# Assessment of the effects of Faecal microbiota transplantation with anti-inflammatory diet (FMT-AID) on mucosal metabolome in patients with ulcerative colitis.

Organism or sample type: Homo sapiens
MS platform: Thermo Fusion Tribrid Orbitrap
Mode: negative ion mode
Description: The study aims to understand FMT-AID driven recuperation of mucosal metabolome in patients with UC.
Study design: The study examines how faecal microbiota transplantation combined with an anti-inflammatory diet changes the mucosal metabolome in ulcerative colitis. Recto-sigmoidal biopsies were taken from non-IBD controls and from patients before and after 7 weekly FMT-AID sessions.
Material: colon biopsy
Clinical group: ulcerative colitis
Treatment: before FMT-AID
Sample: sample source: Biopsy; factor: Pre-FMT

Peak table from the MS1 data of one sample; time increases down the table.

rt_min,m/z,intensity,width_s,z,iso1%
1.70,286.980,1.7e4,18,-,-
1.70,199.800,1.7e4,25,-,-
1.70,217.013,1.6e4,20,-,-
1.70,197.816,1.5e4,27,-,-
1.70,346.126,1.5e4,11,-,-
1.70,311.038,1.4e4,28,-,-
1.70,286.950,1.2e4,11,-,-
1.70,238.049,1.1e4,11,-,-
1.70,297.733,1.1e4,25,-,-
1.70,178.879,9.9e3,12,-,-
1.70,314.711,8.4e3,20,-,-
1.70,199.812,8.1e3,14,-,-
1.73,203.844,3.8e4,28,-,-
1.73,197.803,3.7e4,44,-,-
1.73,197.778,3.1e4,21,-,-
1.73,179.842,2.9e4,23,-,-
1.73,224.827,2.6e4,34,-,-
1.73,146.867,2.6e4,14,-,-
1.73,173.539,2.6e4,23,-,-
1.73,195.781,2.5e4,32,-,-
1.73,135.014,2.5e4,11,-,-
1.73,133.051,2.2e4,28,-,-
1.73,135.028,2.2e4,11,-,-
1.73,195.807,2.2e4,23,-,-
1.73,158.893,1.6e4,20,-,-
1.73,199.774,1.4e4,48,-,-
1.73,324.168,1.2e4,9,-,-
1.73,166.835,1.1e4,18,-,-
1.73,214.854,1.0e4,7,-,-
1.73,148.864,8.0e3,12,-,-
1.76,162.842,3.6e4,21,-,-
1.76,164.839,3.2e4,20,-,-
1.76,144.870,2.8e4,14,-,-
1.76,197.804,2.6e4,11,-,-
1.76,185.057,2.5e4,12,-,-
1.76,96.922,2.3e4,23,-,-
1.76,91.014,2.3e4,20,-,-
1.76,150.887,2.1e4,20,-,-
1.76,189.871,2.0e4,27,-,-
1.76,208.837,1.5e4,23,-,-
